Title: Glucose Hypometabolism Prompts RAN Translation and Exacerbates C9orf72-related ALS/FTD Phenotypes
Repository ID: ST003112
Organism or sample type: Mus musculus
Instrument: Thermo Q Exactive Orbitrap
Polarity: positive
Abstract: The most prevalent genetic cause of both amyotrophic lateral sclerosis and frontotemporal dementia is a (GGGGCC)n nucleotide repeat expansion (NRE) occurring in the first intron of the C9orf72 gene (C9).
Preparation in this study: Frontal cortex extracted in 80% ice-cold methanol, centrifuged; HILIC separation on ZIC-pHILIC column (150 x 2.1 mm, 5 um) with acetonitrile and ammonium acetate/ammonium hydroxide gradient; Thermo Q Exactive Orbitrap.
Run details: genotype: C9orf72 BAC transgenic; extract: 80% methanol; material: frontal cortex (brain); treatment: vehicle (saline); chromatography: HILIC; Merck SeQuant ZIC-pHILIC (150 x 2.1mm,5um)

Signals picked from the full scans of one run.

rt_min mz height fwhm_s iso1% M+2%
10.51 180.076 5.7e4 11 - -
10.51 219.097 5.6e4 19 - -
10.51 101.034 5.5e4 8 - -
10.51 213.123 4.8e4 11 - -
10.51 352.127 4.6e4 8 - -
10.51 292.157 4.5e4 5 - -
10.51 914.142 4.2e4 8 - -
10.53 161.128 3.0e5 13 - -
10.53 117.065 2.9e5 13 - -
10.53 132.072 2.1e5 21 - -
10.53 87.055 1.4e5 11 - -
10.53 116.034 1.4e5 11 - -
10.53 236.123 1.0e5 11 - -
10.53 119.058 8.6e4 10 - -
10.53 149.070 7.8e4 25 - -
10.53 157.060 7.8e4 7 - -
10.53 158.117 7.7e4 25 - -
10.53 329.148 7.4e4 11 - -
10.53 204.134 7.2e4 13 - -
10.53 267.126 5.9e4 16 - -
10.53 124.075 5.1e4 34 - -
10.53 591.105 4.6e4 8 - -
10.53 273.107 4.3e4 16 - -
10.53 134.058 4.1e4 16 - -
10.53 140.070 3.8e4 22 - -
10.53 200.022 2.1e4 19 - -
10.55 198.087 2.0e5 10 - -
10.55 209.103 1.7e5 10 - -
10.55 246.155 1.0e5 16 - -
10.55 241.048 8.6e4 18 - -
10.55 288.064 7.8e4 7 - -
10.55 155.042 7.0e4 13 - -
10.55 686.096 6.7e4 7 - -
10.55 329.192 5.5e4 11 - -
10.55 96.063 4.1e4 18 - -
10.55 157.096 4.1e4 16 - -
10.55 119.060 3.7e4 13 - -
10.57 181.108 3.3e5 12 - -
10.57 249.095 3.0e5 13 - -
10.57 438.200 2.8e5 11 16 -
10.57 291.154 2.2e5 11 - -
10.57 164.081 1.3e5 8 - -
10.57 288.118 8.3e4 13 - -
10.57 488.072 7.4e4 6 - -
10.57 122.071 7.3e4 10 - -
10.57 155.081 6.8e4 24 - -
10.57 152.081 6.2e4 13 - -
10.57 248.112 5.6e4 12 - -
10.57 279.118 5.4e4 22 - -
10.57 128.081 5.4e4 17 - -
10.57 169.097 5.2e4 7 - -
10.57 88.112 5.0e4 7 - -
10.57 230.139 3.7e4 11 - -
10.57 129.102 3.6e4 22 - -
10.57 156.101 3.5e4 12 - -
10.57 251.184 2.1e4 12 - -
10.57 125.090 2.1e4 10 - -
10.59 222.054 2.2e5 32 - -
10.59 332.560 1.9e5 12 - -
10.59 310.131 1.6e5 30 - -
10.59 132.080 1.4e5 22 - -
10.59 362.131 1.1e5 9 - -
10.59 162.112 9.0e4 23 - -
10.59 341.076 8.9e4 11 - -
10.59 301.186 6.3e4 12 - -
10.59 143.081 6.0e4 21 - -
10.59 216.048 5.7e4 5 - -
10.59 466.091 5.3e4 6 - -
10.59 120.101 5.2e4 10 - -
10.59 193.143 5.0e4 8 - -
10.59 206.113 4.9e4 11 - -
10.59 127.050 4.7e4 13 - -
10.59 220.081 4.5e4 7 - -
10.59 265.069 4.4e4 10 - -
10.59 97.039 4.2e4 19 - -
10.59 327.007 4.0e4 12 - -
10.59 134.071 3.9e4 7 - -
10.61 427.149 1.4e5 10 - -
10.61 442.168 1.0e5 9 - -
10.61 218.149 7.5e4 9 - -
10.61 879.168 7.0e4 5 - -
10.61 217.060 6.9e4 12 - -
10.61 235.912 6.2e4 7 - -
10.61 556.131 6.1e4 6 - -
10.61 578.114 5.9e4 7 - -
10.61 162.075 5.4e4 23 - -
10.61 125.107 4.6e4 12 - -
10.61 142.086 4.0e4 9 - -
10.61 681.145 4.0e4 5 - -
10.61 162.054 3.2e4 13 - -
10.63 320.036 1.5e5 13 - -
10.63 195.002 1.0e5 13 - -
10.63 150.076 6.9e4 15 - -
10.63 343.163 6.2e4 23 - -
10.63 194.102 4.8e4 21 - -
10.63 97.076 4.6e4 22 - -
10.63 157.133 4.3e4 10 - -
10.63 161.070 3.8e4 10 - -
10.63 401.212 3.0e4 9 - -
10.63 252.143 2.8e4 12 - -
10.63 165.102 2.8e4 17 - -
10.65 453.099 1.3e5 10 - -
10.65 254.018 9.9e4 12 - -
10.65 294.039 9.5e4 11 - -
10.65 173.020 9.3e4 11 - -
10.65 323.144 9.2e4 10 - -
10.65 156.069 9.1e4 16 - -
10.65 186.123 8.9e4 22 - -
10.65 146.081 8.2e4 27 - -
10.65 150.054 6.2e4 17 - -
10.65 248.169 5.8e4 30 - -
10.65 139.086 5.6e4 23 - -
10.65 646.172 5.3e4 6 - -
10.65 164.143 5.2e4 20 - -
10.65 272.170 4.9e4 17 - -
10.65 163.071 4.3e4 10 - -
10.65 172.132 4.2e4 21 - -
10.65 138.066 4.2e4 11 - -
10.65 276.165 4.2e4 7 - -
10.65 115.050 4.1e4 15 - -
10.65 227.060 3.9e4 12 - -
10.65 399.233 3.9e4 10 - -
10.65 146.060 3.1e4 10 - -
10.67 74.096 3.5e5 36 - -
10.67 234.076 1.5e5 15 - -
10.67 164.091 1.1e5 13 - -
10.67 144.065 6.8e4 24 - -
10.67 84.081 6.3e4 19 - -
10.67 399.170 4.5e4 6 - -
10.67 319.040 3.9e4 5 - -
10.67 172.071 3.8e4 7 - -
10.69 250.092 1.6e5 13 - -
10.69 473.118 9.6e4 8 - -
10.69 260.026 9.0e4 12 - -
10.69 152.070 6.9e4 29 - -
10.69 318.176 6.8e4 10 - -
10.69 155.117 6.7e4 16 - -
10.69 150.058 3.9e4 8 - -
10.69 290.267 3.8e4 21 - -
10.69 82.052 3.6e4 6 - -
10.69 187.107 3.1e4 12 - -
10.71 231.064 1.4e5 11 - -
10.71 270.107 8.7e4 10 - -
10.71 303.050 7.4e4 7 - -
10.71 456.183 6.7e4 6 - -
10.71 172.169 5.9e4 13 - -
10.71 233.149 5.9e4 7 - -
10.71 180.113 5.3e4 5 - -
10.71 212.082 4.2e4 5 - -
10.71 262.141 4.2e4 8 - -
10.71 372.082 4.0e4 7 - -
10.71 342.018 3.8e4 7 - -
10.73 157.073 3.1e5 10 - -
10.73 198.084 2.6e5 6 - -
10.73 132.072 1.6e5 12 - -
10.73 74.060 1.6e5 44 - -
10.73 350.100 1.6e5 7 - -
10.73 207.123 1.4e5 34 - -
10.73 298.095 1.2e5 13 - -
10.73 205.060 1.1e5 14 - -
10.73 174.127 9.6e4 30 - -
10.73 167.081 6.9e4 29 - -
10.73 184.027 6.5e4 7 - -
10.73 365.104 5.9e4 10 - -
10.73 389.176 5.3e4 8 - -
10.73 161.117 4.8e4 8 - -
10.73 126.091 4.8e4 14 - -
10.73 204.122 4.6e4 16 - -
10.73 168.112 4.3e4 7 - -
10.73 133.082 4.1e4 8 - -
10.73 192.065 4.1e4 12 - -
10.73 144.101 4.0e4 10 - -
10.73 304.174 3.9e4 5 - -
10.73 316.149 3.8e4 7 - -
10.75 252.107 3.9e5 10 - -
10.75 170.092 3.5e5 30 - -
10.75 263.110 2.9e5 8 - -
10.75 88.039 2.8e5 11 - -
10.75 88.075 1.6e5 50 - -
10.75 113.070 1.4e5 16 - -
10.75 563.124 1.3e5 6 - -
10.75 179.128 1.3e5 5 - -
10.75 190.107 1.1e5 7 - -
10.75 116.107 1.1e5 28 - -
10.75 121.068 8.6e4 6 - -
10.75 139.050 8.0e4 12 - -
10.75 150.013 7.8e4 6 - -
10.75 138.054 7.7e4 26 - -
10.75 360.149 7.4e4 12 - -
10.75 270.147 6.5e4 21 - -
10.75 228.195 6.4e4 16 - -
10.75 122.027 6.1e4 12 - -
10.75 112.112 5.6e4 27 - -
10.75 198.010 5.4e4 6 - -
10.75 210.112 5.1e4 21 - -
10.75 160.096 5.1e4 7 - -
10.75 100.112 4.8e4 27 - -
10.75 213.093 4.7e4 15 - -
10.75 168.065 4.3e4 22 - -
10.75 107.046 2.5e4 6 - -
10.75 195.087 2.1e4 16 - -
10.77 372.318 1.5e5 30 - -
10.77 234.096 1.3e5 11 - -
10.77 504.023 1.2e5 6 - -
10.77 79.029 1.2e5 32 - -
10.77 164.073 1.1e5 11 - -
10.77 181.162 1.1e5 29 - -
10.77 200.102 1.0e5 7 - -
10.77 239.138 9.9e4 11 - -
10.77 214.098 9.8e4 16 - -
10.77 172.115 9.5e4 27 - -
10.77 177.099 8.9e4 7 - -
10.77 114.055 8.5e4 15 - -
10.77 259.113 7.9e4 29 - -
10.77 186.184 7.2e4 10 - -
10.77 406.121 6.7e4 6 - -
10.77 173.091 6.4e4 17 - -
10.77 261.107 5.2e4 12 - -
10.77 105.110 5.1e4 8 - -
10.79 588.191 1.4e5 7 - -
10.79 356.155 1.2e5 7 - -
10.79 541.145 1.2e5 10 - -
10.79 715.060 1.2e5 7 - -
10.79 711.066 1.2e5 6 - -
10.79 371.054 9.4e4 7 - -
10.79 318.201 6.9e4 6 - -
10.79 400.242 6.2e4 19 - -
10.79 97.026 4.4e4 6 - -
10.81 86.096 1.9e5 35 - -
10.81 98.983 1.8e5 8 - -
10.81 713.064 1.8e5 5 - -
10.81 399.128 1.5e5 8 - -
10.81 199.180 1.0e5 6 - -
10.83 140.010 2.4e5 12 - -
10.83 452.042 2.1e5 14 - -
10.83 184.035 7.9e4 11 - -
10.83 77.235 2.8e4 7 - -
10.85 309.052 1.4e5 10 - -
10.85 374.065 1.1e5 7 - -
10.87 194.117 2.2e5 52 - -
10.87 87.016 2.1e5 12 - -
10.87 717.111 1.9e5 11 - -
10.87 878.195 1.7e5 8 - -
10.87 97.027 1.4e5 10 - -
10.87 425.042 1.1e5 8 - -
10.87 536.164 1.1e5 11 - -
10.87 160.060 5.7e4 11 - -
10.87 315.142 5.2e4 13 - -
10.89 264.054 2.6e5 15 - -
10.89 86.096 2.0e5 13 - -
10.89 386.025 9.5e4 10 - -
10.89 77.235 5.4e4 6 - -
10.89 71.072 3.4e4 13 - -
10.91 553.117 1.9e5 7 - -
10.93 389.343 1.1e5 19 - -
10.93 304.174 3.3e4 7 - -
10.95 156.041 4.0e5 12 - -
10.95 218.113 3.3e5 15 - -
10.95 186.033 5.7e4 8 - -
10.97 270.063 3.5e5 11 - -
10.97 339.107 2.0e5 8 - -
10.97 199.180 1.0e5 15 - -
10.97 222.028 7.0e4 13 - -
10.97 152.070 4.5e4 14 - -
10.97 150.054 2.8e4 7 - -
10.99 219.097 3.7e5 10 - -
10.99 336.138 2.4e5 11 - -
10.99 233.125 1.4e5 7 - -
10.99 391.282 1.2e5 7 - -
10.99 412.112 5.9e4 7 - -
10.99 149.080 5.5e4 8 - -
11.01 215.102 3.0e5 8 - -
11.01 193.143 6.9e4 10 - -
11.01 155.081 6.5e4 13 - -
11.01 152.081 2.8e4 8 - -
11.01 241.153 2.5e4 8 - -
11.03 290.079 3.7e5 18 - -
11.03 84.044 2.0e5 6 - -
11.03 366.143 1.6e5 10 - -
11.03 76.075 1.6e5 18 - -
11.03 168.123 1.2e5 18 - -
11.03 142.032 7.3e4 13 - -
11.03 290.070 7.3e4 7 - -
11.03 305.100 4.4e4 10 - -
11.03 164.143 3.3e4 11 - -
11.03 116.016 3.2e4 8 - -
11.03 151.086 2.7e4 10 - -
11.05 84.063 2.0e5 60 - -
11.05 190.107 1.3e5 19 - -
11.05 400.242 9.4e4 13 - -
11.05 595.156 8.7e4 11 - -
11.05 119.089 8.2e4 13 - -
11.05 386.066 7.7e4 8 - -
11.05 76.020 6.7e4 12 - -
11.05 145.097 6.4e4 10 - -
11.05 120.080 6.2e4 8 - -
11.05 142.086 5.7e4 14 - -
11.05 279.117 5.2e4 12 - -
11.05 84.057 2.7e4 8 - -
11.05 77.272 2.5e4 10 - -
11.07 185.070 3.2e5 10 - -
11.07 77.021 2.5e5 14 - -
11.07 162.021 1.9e5 12 - -
11.07 291.064 1.7e5 12 - -
11.07 76.021 1.6e5 11 - -
11.07 270.099 7.0e4 7 - -
11.07 174.127 6.8e4 11 - -
11.09 245.058 1.7e5 12 - -
11.09 206.077 1.0e5 14 - -
11.09 490.223 8.3e4 7 - -
11.09 132.081 8.3e4 8 - -
11.09 248.169 7.7e4 11 - -
11.09 922.252 7.0e4 8 - -
11.09 184.102 6.7e4 11 - -
11.09 186.123 6.1e4 11 - -
11.09 126.102 5.9e4 11 - -
11.09 302.133 5.0e4 11 - -
11.09 228.195 4.9e4 8 - -
11.09 160.096 4.8e4 10 - -
11.09 257.148 4.7e4 6 - -
11.09 172.071 4.5e4 5 - -
11.09 172.169 4.3e4 7 - -
11.09 128.081 2.8e4 12 - -
11.09 653.123 2.7e4 6 - -
11.09 227.060 2.4e4 5 - -
11.11 167.081 7.8e4 7 - -
11.11 312.091 6.8e4 7 - -
11.11 326.106 6.3e4 11 - -
11.11 150.112 5.7e4 7 - -
11.11 97.076 5.5e4 14 - -
11.11 206.653 4.8e4 10 - -
11.13 405.196 7.5e4 7 - -
11.13 261.154 7.2e4 6 - -
11.13 225.071 4.9e4 7 - -
11.13 136.112 4.2e4 5 - -
11.15 513.137 2.0e5 19 - -
11.15 175.071 2.0e5 11 - -
11.15 172.115 9.1e4 18 - -
11.15 313.113 8.7e4 6 - -
11.15 102.066 6.7e4 17 - -
11.15 238.091 6.5e4 10 - -
11.15 290.170 6.5e4 7 - -
11.15 659.135 5.9e4 7 - -
11.15 471.180 5.0e4 6 - -
11.17 347.049 7.0e4 8 - -
11.19 359.147 3.4e5 20 - -
11.19 384.148 1.5e5 11 - -
11.19 352.053 1.3e5 13 - -
11.19 249.107 1.3e5 12 - -
11.19 348.042 4.7e4 20 - -
11.21 102.091 1.3e5 7 - -
11.21 345.104 1.3e5 9 - -
11.21 191.102 1.1e5 5 - -
11.21 317.082 1.0e5 12 - -
11.21 75.031 5.2e4 5 - -
11.23 206.151 2.1e5 14 - -
11.23 282.117 1.9e5 14 - -
11.23 140.107 1.7e5 58 - -
11.23 85.028 1.4e5 6 - -
11.23 319.148 9.7e4 8 - -
11.23 136.075 9.0e4 18 - -
11.23 138.091 8.9e4 33 - -
11.23 435.126 6.2e4 9 - -
11.23 296.116 5.6e4 12 - -
11.23 103.062 4.9e4 13 - -
11.23 84.041 4.7e4 12 - -
11.25 247.092 3.0e5 28 - -
11.25 293.083 1.7e5 6 - -
11.25 480.111 5.7e4 13 - -
11.25 298.955 5.1e4 18 - -
11.25 85.052 3.4e4 11 - -
11.27 185.164 1.6e5 50 - -
11.27 141.065 1.0e5 26 - -
11.27 109.076 3.5e4 25 - -
11.29 125.071 3.8e5 57 - -
11.29 130.045 3.2e5 6 - -
11.29 347.227 2.1e5 8 - -
11.29 226.037 1.8e5 16 - -
11.29 232.081 1.7e5 6 - -
11.29 130.058 9.1e4 6 - -
11.29 508.109 7.1e4 12 - -
11.29 102.050 4.7e4 7 - -
11.31 170.042 2.3e5 16 - -
11.31 333.059 1.2e5 11 - -
11.31 394.148 1.0e5 11 - -
11.31 479.129 9.9e4 7 - -
11.31 110.060 8.6e4 11 - -
11.31 219.994 7.9e4 9 - -
11.31 270.063 3.2e4 12 - -
11.33 279.154 3.0e5 21 - -
11.33 148.041 2.8e5 12 - -
11.33 192.023 2.8e5 13 - -
11.33 229.227 1.9e5 470 - -
11.33 383.037 1.5e5 6 - -
11.33 347.049 7.8e4 4 - -
11.33 142.086 7.0e4 7 - -
11.35 511.095 3.6e5 11 11 -
11.35 652.227 1.3e5 15 - -
11.35 148.086 7.7e4 12 - -
11.37 204.086 3.5e5 11 - -
